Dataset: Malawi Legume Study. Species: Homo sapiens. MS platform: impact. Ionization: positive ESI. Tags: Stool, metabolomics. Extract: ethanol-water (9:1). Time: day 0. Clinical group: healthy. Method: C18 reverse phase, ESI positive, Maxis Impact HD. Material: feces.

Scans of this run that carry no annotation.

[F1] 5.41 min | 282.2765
(83.0921 7) / (99.1202 8) / (133.0651 10) / (154.9258 6) / (167.1396 8) / (177.1730 9) / (184.2085 8) / (191.1798 7) / (211.1997 5) / (228.9788 7) / (233.0594 6) / (236.8885 6) / (238.2469 6) / (247.9570 6) / (248.8625 6) / (250.2491 6) / (252.2570 6) / (253.2652 6) / (263.2362 6) / (264.2637 11) / (271.1304 7) / (282.2776 100)

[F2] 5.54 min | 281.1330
(107.0803 39) / (127.1107 28) / (131.0696 24) / (133.0657 100) / (134.0668 24) / (136.9303 27) / (150.0280 41) / (151.0548 33) / (181.1552 27) / (206.0255 22) / (208.0628 20) / (222.9037 29) / (232.9034 20) / (239.0488 33) / (246.0362 35) / (252.2020 20) / (252.2639 22) / (263.2305 33) / (264.2722 51) / (268.0854 39) / (275.8909 42)

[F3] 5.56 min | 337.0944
(89.0623 84) / (173.0065 50) / (192.0249 76) / (226.0487 42) / (255.2049 50) / (270.2580 58) / (298.9054 100) / (318.2594 95) / (333.2108 55) / (335.1729 63) / (335.2156 92)

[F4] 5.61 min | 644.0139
(84.0833 12) / (104.0397 11) / (150.8921 9) / (155.1000 10) / (163.9745 10) / (173.0185 17) / (206.9280 11) / (221.9571 10) / (222.9831 10) / (308.0967 10) / (317.0549 10) / (476.2974 10) / (539.2627 10) / (541.2717 13) / (557.2708 11) / (575.3084 11) / (598.3179 12) / (622.0690 12) / (622.6628 11) / (628.3195 13) / (629.7284 10) / (644.0105 100)

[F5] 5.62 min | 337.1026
(85.0903 4) / (99.9867 6) / (170.9599 4) / (203.9951 5) / (242.0758 5) / (243.0957 6) / (247.0445 5) / (262.1086 5) / (273.6946 7) / (275.1707 4) / (277.1167 5) / (279.1733 5) / (280.9801 5) / (291.1430 5) / (299.0858 5) / (299.1762 5) / (305.1462 4) / (315.9545 4) / (320.2924 4) / (331.2155 7) / (335.1906 5) / (337.1026 100)

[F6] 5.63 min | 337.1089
(84.9618 68) / (113.9755 54) / (176.1230 56) / (195.0213 51) / (201.0111 51) / (215.0230 83) / (264.2735 73) / (274.7862 88) / (275.1028 51) / (278.2793 85) / (295.1870 49) / (298.6833 100) / (308.2000 51) / (308.2628 49) / (320.3099 68) / (320.9752 54) / (331.0082 63) / (331.2321 63) / (335.1818 51) / (335.2122 54) / (335.2576 71) / (335.3091 71)

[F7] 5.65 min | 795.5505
(83.0853 3) / (135.1030 3) / (302.9189 3) / (322.8717 3) / (326.9858 3) / (329.1961 3) / (331.2063 3) / (393.2308 3) / (419.2433 4) / (443.0936 3) / (525.1191 3) / (535.8582 3) / (538.5129 4) / (603.1856 3) / (605.0700 4) / (665.5129 3) / (677.4686 3) / (687.4020 3) / (699.1203 4) / (725.9702 3) / (763.4951 3) / (795.5467 100)

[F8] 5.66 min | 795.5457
(105.1107 2) / (130.9955 3) / (134.0096 2) / (182.1331 2) / (195.0163 2) / (311.1820 2) / (326.3054 2) / (341.1715 2) / (376.9874 2) / (409.0611 2) / (508.1742 2) / (533.1641 2) / (538.5173 5) / (561.1104 2) / (563.3867 2) / (581.4332 2) / (641.2268 2) / (667.5107 3) / (674.9361 2) / (731.9130 2) / (776.9560 3) / (795.5515 100)

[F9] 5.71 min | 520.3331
(124.9938 11) / (145.0450 6) / (161.0177 6) / (180.8636 6) / (184.0703 100) / (185.0777 17) / (188.9369 7) / (197.1126 6) / (207.9961 7) / (222.0058 7) / (264.2686 9) / (330.1759 8) / (338.0735 7) / (338.2725 6) / (339.2936 8) / (384.2363 9) / (420.0674 8) / (424.8871 8) / (458.4667 6) / (475.1488 6) / (508.5130 8) / (520.3365 25)

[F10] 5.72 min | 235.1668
(94.9836 7) / (111.0972 6) / (127.0341 10) / (127.1106 6) / (134.9264 18) / (148.0421 11) / (153.0191 6) / (156.0866 6) / (179.1080 24) / (180.1087 5) / (188.9685 12) / (194.1355 6) / (199.9613 6) / (207.9635 7) / (209.0687 6) / (212.0099 8) / (213.0436 6) / (216.9840 6) / (217.1037 8) / (218.1163 6) / (235.1654 100)

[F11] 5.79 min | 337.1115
(117.9993 55) / (149.0674 47) / (159.1075 50) / (177.0042 47) / (190.9684 95) / (195.9652 57) / (212.0074 60) / (221.9850 43) / (269.2821 47) / (291.2928 43) / (293.0177 57) / (294.2230 97) / (301.1221 45) / (301.9780 55) / (308.2426 80) / (308.3047 47) / (311.1868 50) / (314.1398 45) / (315.8893 60) / (335.1022 43) / (335.2122 100) / (335.2521 47)

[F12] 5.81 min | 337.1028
(138.0936 7) / (200.0974 6) / (237.1017 9) / (247.2502 10) / (253.0243 7) / (307.1884 7) / (308.2943 5) / (311.6680 8) / (319.1955 4) / (320.1612 9) / (320.2990 10) / (334.8727 4) / (335.2194 7) / (337.1013 100)

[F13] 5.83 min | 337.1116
(84.0468 45) / (116.0014 53) / (125.9861 35) / (133.9589 47) / (153.0840 69) / (158.9988 51) / (161.0129 33) / (187.1153 63) / (218.8928 49) / (245.1065 55) / (276.0399 67) / (278.2944 43) / (279.8421 41) / (296.8941 35) / (309.9638 47) / (311.0913 49) / (318.2761 57) / (320.2984 100)

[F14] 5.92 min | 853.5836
(284.1163 4) / (295.9053 4) / (314.0103 4) / (357.1750 3) / (358.1202 5) / (389.0146 3) / (473.0700 4) / (497.9262 3) / (514.0904 4) / (569.5294 3) / (611.0768 5) / (639.2032 3) / (639.8386 3) / (699.9975 4) / (765.5406 4) / (779.9610 3) / (796.2687 4) / (796.6407 4) / (818.4829 3) / (824.0072 3) / (825.4566 4) / (853.5901 100)

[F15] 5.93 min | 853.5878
(116.9986 6) / (137.0040 4) / (267.0446 5) / (282.2673 5) / (286.9895 4) / (322.1422 5) / (376.8223 4) / (410.9554 5) / (438.1161 5) / (454.3011 5) / (457.6912 5) / (491.2393 5) / (521.1744 5) / (531.0747 5) / (542.3256 4) / (705.2288 4) / (720.9562 5) / (722.4434 4) / (777.9622 5) / (821.7283 5) / (832.1308 4) / (853.5908 100)

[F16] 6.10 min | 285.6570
(95.0534 23) / (104.1040 55) / (109.1035 42) / (118.9204 42) / (120.0774 19) / (125.0993 21) / (131.0060 50) / (143.0886 29) / (149.0102 59) / (164.1835 19) / (167.0428 50) / (172.9478 34) / (184.0704 100) / (210.9585 22) / (216.9783 49) / (217.9824 24) / (220.0252 18) / (251.9879 29) / (254.9958 34) / (268.2852 20) / (276.8658 20) / (277.1525 39)

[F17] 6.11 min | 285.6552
(104.1085 83) / (109.1030 32) / (139.0329 36) / (149.0134 32) / (160.9021 34) / (162.9315 48) / (172.9569 100) / (180.9566 65) / (184.0697 57) / (192.9495 31) / (213.0482 34) / (216.9754 57) / (228.9709 35) / (246.9886 38) / (258.0365 49) / (267.8544 34) / (273.0034 35) / (275.1487 70) / (276.8307 43) / (280.7821 32) / (282.0594 35) / (284.1526 31)

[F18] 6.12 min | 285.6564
(86.0984 25) / (104.1045 78) / (112.9878 37) / (167.0315 22) / (172.9516 19) / (174.0431 26) / (180.9559 37) / (184.0728 78) / (198.9703 24) / (200.9743 21) / (210.9474 31) / (210.9764 25) / (216.9775 46) / (240.1001 25) / (266.1481 31) / (268.1516 29) / (269.1310 20) / (275.1451 22) / (276.0509 19) / (276.7674 21) / (276.8701 37) / (277.1542 100)

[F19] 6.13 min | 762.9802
(104.1083 100) / (124.9993 18) / (146.9819 13) / (162.9426 9) / (184.0708 60) / (198.9652 12) / (296.9389 13) / (299.1360 43) / (313.2688 29) / (319.9953 9) / (346.1591 10) / (459.2450 65) / (460.2568 16) / (475.1680 16) / (478.3275 28) / (479.3198 15) / (497.3414 9) / (515.3126 27) / (515.8153 17) / (518.3231 83) / (519.3229 21) / (762.9849 81)

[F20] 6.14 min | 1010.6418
(104.1081 32) / (146.9824 5) / (184.0725 5) / (313.2690 8) / (459.2507 66) / (460.2528 8) / (461.2505 5) / (490.1418 3) / (491.7394 3) / (497.3406 7) / (515.3143 5) / (518.1957 3) / (518.2336 5) / (518.3246 100) / (519.3334 16) / (520.3278 5) / (577.9796 3) / (585.1106 3) / (645.7321 3) / (763.4841 4) / (892.4892 3) / (1010.6389 5)

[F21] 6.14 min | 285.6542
(104.1072 27) / (118.9183 23) / (131.0018 28) / (136.9319 45) / (139.0331 23) / (139.1076 25) / (149.0136 34) / (150.0669 22) / (162.9470 36) / (184.0732 100) / (210.9647 25) / (239.9940 35) / (240.0321 26) / (266.0661 25) / (268.1488 41) / (268.3143 26) / (276.8784 49) / (277.0941 23) / (277.1498 66) / (278.3438 26) / (280.7951 24) / (282.1248 33)

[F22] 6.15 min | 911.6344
(104.1081 43) / (105.1102 13) / (167.0761 8) / (185.0178 10) / (197.1277 9) / (209.0959 8) / (258.1116 9) / (264.2672 9) / (275.0367 8) / (313.2766 10) / (335.6583 9) / (339.2962 8) / (375.8380 8) / (467.1143 8) / (496.3423 10) / (497.3377 9) / (518.3218 14) / (520.3342 11) / (703.7358 8) / (764.0676 8) / (815.6282 8) / (911.6351 100)

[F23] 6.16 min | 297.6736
(81.0713 48) / (85.1040 32) / (96.0878 24) / (101.9031 48) / (160.9796 35) / (180.9591 32) / (183.1203 25) / (184.0739 100) / (185.0744 33) / (195.1385 27) / (228.9751 42) / (256.0000 49) / (267.8382 31) / (268.1372 72) / (274.0116 32) / (276.1393 27) / (276.8474 29) / (277.1454 54) / (279.1474 32) / (285.1424 43) / (286.1613 51) / (293.3188 28)

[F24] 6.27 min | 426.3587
(85.0297 41) / (90.9793 7) / (133.0855 8) / (172.9512 6) / (204.9466 9) / (259.0516 5) / (280.8635 5) / (339.2382 6) / (341.4049 5) / (367.2685 7) / (381.0148 7) / (390.9016 5) / (393.0903 8) / (396.7866 5) / (401.1952 7) / (401.4533 7) / (405.7988 9) / (417.2978 5) / (423.7780 5) / (424.2645 5) / (424.3419 19) / (426.3605 100)

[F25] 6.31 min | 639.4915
(177.1149 2) / (181.0831 2) / (265.2441 3) / (289.7502 3) / (321.2060 15) / (339.2199 100) / (340.2235 29) / (341.2263 3) / (357.1286 3) / (357.1777 8) / (357.2292 87) / (358.2312 12) / (359.2378 5) / (361.2122 3) / (375.0560 2) / (375.2404 33) / (376.2427 10) / (488.1536 3) / (600.0494 3) / (609.3282 3) / (637.3896 3) / (639.4911 84)

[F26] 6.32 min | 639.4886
(99.0462 2) / (133.9433 3) / (192.9102 3) / (198.0872 2) / (287.0159 2) / (319.1853 2) / (321.2084 17) / (322.2153 4) / (338.7021 2) / (339.2198 76) / (340.2207 12) / (348.1320 2) / (357.2307 100) / (358.2334 18) / (358.3929 2) / (362.2404 3) / (375.2406 37) / (376.2454 8) / (377.2458 2) / (380.2487 2) / (637.5086 2) / (639.4898 56)

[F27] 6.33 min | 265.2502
(81.0717 14) / (83.0889 21) / (93.0718 7) / (95.0886 16) / (97.1059 11) / (98.1052 8) / (104.1098 5) / (109.0995 7) / (121.1003 7) / (123.1144 10) / (125.0926 6) / (135.1174 13) / (147.0031 7) / (167.1239 6) / (184.0688 7) / (199.0697 10) / (231.0857 6) / (243.0555 6) / (246.9570 9) / (247.2409 22) / (257.0476 5) / (265.2513 100)

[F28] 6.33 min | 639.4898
(147.1248 8) / (214.9971 8) / (229.1105 8) / (250.9926 7) / (251.9957 12) / (321.2099 12) / (322.2208 10) / (339.1221 10) / (339.2197 100) / (340.2238 22) / (357.2270 80) / (358.2315 41) / (375.2359 33) / (376.2420 8) / (440.7180 9) / (460.1912 8) / (465.7801 8) / (547.1517 8) / (619.2334 9) / (636.4239 8) / (637.4308 8) / (639.4869 55)

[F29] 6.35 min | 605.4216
(128.9374 5) / (136.1216 5) / (180.9670 8) / (187.0809 5) / (195.1346 7) / (208.0049 5) / (233.0316 7) / (246.9727 7) / (286.0295 11) / (301.1757 6) / (339.2820 5) / (435.0357 6) / (457.1939 6) / (494.6525 5) / (501.1204 7) / (525.6688 6) / (566.2515 5) / (572.8633 8) / (583.0305 6) / (584.7476 5) / (586.0108 6) / (605.4230 100)

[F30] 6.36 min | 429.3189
(85.0289 3) / (136.9308 4) / (142.0951 5) / (158.9671 4) / (225.0957 3) / (226.9497 4) / (240.1005 4) / (247.2144 4) / (248.2462 4) / (254.9944 4) / (277.2210 6) / (281.0968 6) / (310.2822 5) / (321.0438 4) / (355.1960 5) / (357.2373 4) / (368.2900 5) / (371.0828 5) / (426.3606 7) / (427.2904 4) / (427.3630 11) / (429.3193 100)

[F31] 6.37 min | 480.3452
(80.9464 9) / (87.0446 7) / (104.1131 14) / (139.0013 8) / (174.8800 8) / (184.0759 20) / (212.0012 8) / (243.2332 8) / (285.2732 9) / (297.6891 9) / (299.2663 13) / (341.3028 41) / (342.2990 10) / (349.6699 8) / (422.3317 9) / (437.1891 8) / (437.2581 9) / (438.7376 8) / (454.7486 8) / (468.8305 8) / (478.3174 10) / (480.3491 100)

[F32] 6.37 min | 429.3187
(80.9529 7) / (85.0306 19) / (104.0878 6) / (118.9210 5) / (137.1284 6) / (199.1714 6) / (219.0003 5) / (250.1091 5) / (332.8372 5) / (339.2219 5) / (343.0905 6) / (354.3391 6) / (359.2287 5) / (384.9530 6) / (386.2892 6) / (395.7962 7) / (407.4686 7) / (426.3525 20) / (426.8087 5) / (427.2813 5) / (427.3631 33) / (429.3184 100)

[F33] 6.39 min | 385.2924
(159.0110 9) / (176.1104 6) / (179.1436 6) / (210.8994 8) / (223.2370 6) / (236.7836 10) / (243.2197 12) / (253.9314 7) / (273.2593 7) / (290.9437 6) / (329.3838 7) / (341.2508 6) / (353.9734 6) / (365.2699 6) / (366.1649 6) / (369.0904 7) / (372.7405 7) / (373.8914 8) / (375.2392 6) / (383.3061 6) / (383.3403 7) / (385.2930 100)

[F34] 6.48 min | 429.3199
(85.0281 10) / (118.1016 5) / (159.0046 6) / (174.9859 4) / (253.1564 6) / (258.3091 6) / (316.3499 6) / (318.0500 4) / (337.1765 5) / (392.4481 9) / (392.8492 4) / (395.1176 4) / (406.7294 6) / (409.3534 8) / (410.7531 5) / (423.0066 7) / (426.3571 32) / (427.0922 8) / (427.2911 7) / (427.3258 14) / (427.3596 35) / (429.3169 100)

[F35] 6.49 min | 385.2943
(84.9632 6) / (90.0634 5) / (144.0986 5) / (146.0696 5) / (159.1174 4) / (230.0655 4) / (262.1216 5) / (264.2767 7) / (295.1905 6) / (324.3311 4) / (333.9514 5) / (337.9932 8) / (347.1956 5) / (362.8765 5) / (370.3101 4) / (371.1956 5) / (377.1176 6) / (383.3062 6) / (385.2939 100)

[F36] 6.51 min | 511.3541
(86.1007 6) / (89.0621 7) / (103.9776 6) / (104.1087 21) / (142.0289 10) / (144.0135 6) / (146.0982 6) / (155.0733 6) / (173.0159 6) / (184.0448 6) / (184.0736 100) / (185.0763 6) / (189.0203 6) / (243.1178 6) / (258.1161 7) / (327.2824 25) / (337.1989 6) / (360.3984 8) / (369.3511 8) / (438.3706 7) / (477.5264 7) / (508.0786 8)

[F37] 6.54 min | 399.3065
(76.0332 7) / (85.0298 33) / (131.0867 6) / (144.1031 15) / (146.0400 9) / (173.0631 8) / (177.1611 10) / (184.0439 7) / (191.9132 7) / (217.0001 8) / (322.0522 6) / (349.2339 7) / (357.2102 7) / (359.2146 8) / (366.9965 7) / (377.0071 9) / (377.9604 9) / (383.0216 9) / (384.0899 9) / (387.0043 13) / (390.2711 7) / (399.3038 100)

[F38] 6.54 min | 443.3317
(104.1392 10) / (133.0988 7) / (181.0953 6) / (184.0417 6) / (193.0855 12) / (218.9859 6) / (228.9820 8) / (280.1049 6) / (295.9435 6) / (315.9444 8) / (317.1419 7) / (323.0138 11) / (358.1522 5) / (362.2309 7) / (425.7772 9) / (434.7755 6) / (441.1822 5) / (441.2971 6) / (441.3657 6) / (443.3345 100)

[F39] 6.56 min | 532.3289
(82.0630 65) / (100.0782 71) / (104.1106 48) / (188.9262 48) / (191.0267 50) / (194.9960 48) / (210.0586 48) / (245.1317 42) / (255.1532 58) / (258.1511 62) / (284.9887 56) / (296.2477 69) / (313.6884 58) / (316.9882 54) / (372.2479 54) / (448.9918 48) / (465.5674 52) / (473.2648 94) / (475.0271 46) / (480.2409 58) / (530.2611 100) / (530.3608 56)

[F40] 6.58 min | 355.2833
(115.0608 59) / (117.9970 74) / (131.0879 59) / (139.0923 77) / (161.0015 72) / (162.1371 95) / (183.1553 51) / (184.0678 74) / (190.0000 90) / (228.9789 54) / (248.9825 64) / (282.9272 54) / (285.9347 41) / (300.3426 41) / (302.6810 51) / (308.9886 69) / (311.0083 44) / (313.2896 54) / (314.2763 49) / (331.3058 100) / (349.0164 44) / (353.2558 67)

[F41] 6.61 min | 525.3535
(81.0746 13) / (98.9849 10) / (106.0489 18) / (117.0927 14) / (133.0858 10) / (175.1312 10) / (184.0738 50) / (185.0777 11) / (215.1516 12) / (260.0614 10) / (307.0726 13) / (323.1331 10) / (335.0416 12) / (341.3045 91) / (342.3079 22) / (360.1489 10) / (384.9480 12) / (483.1399 13) / (522.3629 15) / (523.3151 11) / (523.3470 18) / (525.3552 100)

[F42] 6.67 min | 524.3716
(89.0629 19) / (106.0650 10) / (124.9978 13) / (133.0849 9) / (151.0133 7) / (184.0729 100) / (185.0759 9) / (260.0485 13) / (267.2679 7) / (277.1350 7) / (327.1994 12) / (339.2905 19) / (341.3052 69) / (342.3023 12) / (345.1396 7) / (419.2497 9) / (421.2774 12) / (465.2119 7) / (477.4185 7) / (508.3023 13) / (522.3626 11) / (524.3756 60)

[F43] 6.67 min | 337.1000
(84.0905 6) / (90.9778 9) / (111.1173 6) / (118.0551 7) / (140.0678 7) / (153.0170 5) / (158.9256 9) / (164.0637 7) / (204.9006 8) / (207.2102 8) / (223.0922 7) / (228.8862 7) / (279.1248 7) / (286.3404 10) / (288.8717 6) / (299.2055 6) / (309.1238 6) / (311.1100 9) / (326.9951 6) / (335.2316 8) / (335.2886 7) / (337.1006 100)

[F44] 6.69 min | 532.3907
(104.1065 5) / (187.0798 3) / (192.8830 4) / (193.0855 4) / (203.0373 3) / (216.8904 5) / (233.0626 4) / (246.0973 5) / (337.2745 3) / (352.3226 3) / (396.0326 4) / (419.0583 4) / (420.1868 5) / (437.9843 4) / (473.1841 4) / (477.2280 4) / (492.0737 3) / (511.6919 3) / (529.3729 5) / (530.3161 4) / (530.5317 4) / (532.3909 100)

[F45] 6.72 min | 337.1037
(80.9496 10) / (84.0866 9) / (98.9890 10) / (155.1086 7) / (281.8901 6) / (282.1441 7) / (285.1064 5) / (293.1361 9) / (297.8684 5) / (335.1745 5) / (337.1035 100)

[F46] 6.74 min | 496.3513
(86.0942 8) / (88.1099 6) / (98.9857 8) / (104.1073 11) / (125.0024 14) / (163.0148 8) / (178.9980 6) / (180.9568 5) / (184.0727 53) / (185.0522 12) / (185.0707 19) / (225.8953 7) / (249.0230 6) / (313.2737 33) / (341.2991 10) / (356.9589 6) / (453.2688 5) / (454.5555 8) / (455.1614 8) / (478.2510 7) / (493.2349 8) / (496.3446 100)

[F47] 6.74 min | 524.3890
(106.0494 3) / (121.0278 3) / (123.1166 3) / (125.0003 6) / (131.0181 3) / (133.0885 3) / (155.0085 3) / (184.0720 100) / (185.0750 3) / (230.9459 3) / (267.2646 3) / (288.7201 4) / (309.2962 3) / (339.2937 3) / (341.3016 29) / (342.3019 4) / (421.2817 3) / (422.2780 3) / (497.9835 3) / (503.2061 3) / (506.3517 4) / (522.3642 5)

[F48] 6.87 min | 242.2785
(114.9726 60) / (155.9715 77) / (211.0857 100) / (217.9679 63)

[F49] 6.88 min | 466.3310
(84.0824 5) / (89.0614 5) / (111.0872 4) / (112.1214 6) / (125.1334 6) / (151.1101 5) / (155.0086 12) / (257.8396 6) / (294.3111 46) / (295.2972 11) / (295.3238 14) / (298.3560 6) / (312.3219 16) / (313.3030 5) / (313.3365 6) / (392.2888 13) / (420.9021 6) / (442.7914 6) / (443.7285 7) / (448.3225 6) / (464.3250 7) / (466.3320 100)

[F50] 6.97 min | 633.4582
(123.0343 3) / (141.0433 4) / (177.0265 4) / (182.0382 5) / (210.1792 4) / (215.0544 4) / (252.2654 4) / (256.0726 4) / (264.2445 4) / (264.2717 3) / (274.0894 11) / (324.1377 5) / (348.6896 3) / (362.9391 4) / (435.1010 3) / (447.8250 4) / (492.2337 5) / (504.8125 4) / (505.2617 5) / (594.3578 4) / (619.2739 4) / (633.4630 100)

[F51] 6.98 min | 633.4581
(116.0846 4) / (136.9322 3) / (159.0016 4) / (184.0662 3) / (227.0565 3) / (274.0927 4) / (318.7861 4) / (338.2570 3) / (368.9210 3) / (415.2627 4) / (419.2178 4) / (431.9162 3) / (459.4567 5) / (471.9719 3) / (475.8057 5) / (487.2752 4) / (488.2666 7) / (546.3593 9) / (615.3508 3) / (619.8209 5) / (631.4788 4) / (633.4570 100)

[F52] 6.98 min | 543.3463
(86.1001 6) / (104.1085 39) / (146.9811 15) / (184.0764 5) / (198.9763 3) / (229.1508 4) / (231.9362 3) / (286.9378 4) / (327.1972 3) / (341.3039 21) / (363.2816 6) / (443.2660 4) / (462.7690 5) / (477.2284 4) / (482.6504 4) / (487.2289 8) / (487.2780 100) / (488.2864 7) / (500.5338 4) / (506.3607 3) / (540.5403 4) / (543.3486 15)

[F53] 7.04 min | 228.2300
(83.0851 7) / (149.0104 6) / (157.0919 8) / (158.9602 6) / (188.8800 6) / (190.1127 5) / (210.2211 17) / (212.1331 9) / (214.1140 7) / (222.1532 10) / (222.2288 7) / (228.2310 100)

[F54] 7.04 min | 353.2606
(77.0083 41) / (95.0889 40) / (114.0910 41) / (115.0399 34) / (117.0731 43) / (140.0664 30) / (141.1624 26) / (149.0973 37) / (153.1674 34) / (166.9927 40) / (174.8661 31) / (184.0669 50) / (190.9644 40) / (226.0147 39) / (227.0039 40) / (264.2594 63) / (286.1083 34) / (313.2729 37) / (313.2973 30) / (329.2038 39) / (331.3016 100) / (338.3465 27)

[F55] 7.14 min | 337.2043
(80.9498 30) / (130.9745 29) / (142.9940 34) / (161.0022 43) / (162.9943 37) / (166.9979 30) / (174.9906 34) / (185.0081 31) / (189.0014 51) / (203.0219 100) / (207.0078 24) / (209.0809 26) / (225.0158 39) / (225.0431 23) / (229.0279 33) / (245.0650 40) / (267.1152 30) / (281.1448 26) / (290.0336 44) / (335.1364 53) / (335.1586 47) / (335.2771 43)

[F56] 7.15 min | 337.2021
(81.0735 52) / (121.0660 43) / (142.9884 39) / (142.9997 55) / (152.9679 39) / (165.9676 41) / (174.9843 95) / (189.0102 39) / (191.0382 45) / (198.9990 100) / (200.9987 54) / (205.0185 50) / (205.0685 66) / (209.1485 41) / (214.9889 50) / (226.0489 88) / (243.0666 57) / (253.0729 70) / (255.1076 50) / (291.2301 59) / (319.1827 55) / (335.1656 52)

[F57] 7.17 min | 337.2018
(98.0363 71) / (111.0830 69) / (144.9885 69) / (154.9997 57) / (178.8620 94) / (181.0110 86) / (185.0453 83) / (199.0299 69) / (211.0271 83) / (213.1098 57) / (219.8677 49) / (225.0006 77) / (249.1183 51) / (254.1274 69) / (262.2192 54) / (271.0463 49) / (273.1033 80) / (290.8981 91) / (317.2282 100) / (319.1978 63) / (335.1702 63) / (337.2023 91)

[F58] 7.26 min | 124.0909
(98.0610 7) / (124.0874 100)

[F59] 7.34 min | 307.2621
(81.0710 22) / (109.1020 13) / (121.1048 9) / (123.0779 8) / (123.1178 19) / (163.1511 8) / (165.1282 11) / (173.1399 10) / (179.1803 9) / (188.1536 8) / (191.1398 16) / (195.1339 12) / (218.9322 10) / (223.1657 26) / (233.1924 9) / (264.1664 9) / (289.2108 11) / (289.2350 18) / (291.0860 9) / (305.1467 12) / (305.3033 8) / (307.2654 100)

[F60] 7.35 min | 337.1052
(133.1537 10) / (145.0632 7) / (149.1172 6) / (159.0758 5) / (164.1709 4) / (193.0984 4) / (279.0797 4) / (307.0475 6) / (335.0495 6) / (337.1077 100)

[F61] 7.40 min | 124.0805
(115.9679 100)

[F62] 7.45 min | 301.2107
(81.0748 2) / (83.0936 3) / (86.1064 2) / (94.0723 1) / (95.0858 2) / (96.0927 1) / (145.0997 2) / (174.1555 2) / (194.8025 3) / (195.2293 3) / (239.2274 1) / (240.2387 7) / (253.8927 2) / (255.1550 2) / (257.2429 5) / (258.1451 2) / (258.2483 15) / (259.2521 4) / (264.2308 2) / (265.8798 1) / (276.2581 6) / (301.2094 100)

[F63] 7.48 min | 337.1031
(99.0804 3) / (99.1190 3) / (181.1009 3) / (195.1091 2) / (227.1093 2) / (252.1069 3) / (264.2657 2) / (279.1604 3) / (312.2456 3) / (313.1855 2) / (315.2051 2) / (327.9179 3) / (331.2158 11) / (335.1895 3) / (335.2249 4) / (337.1018 100)
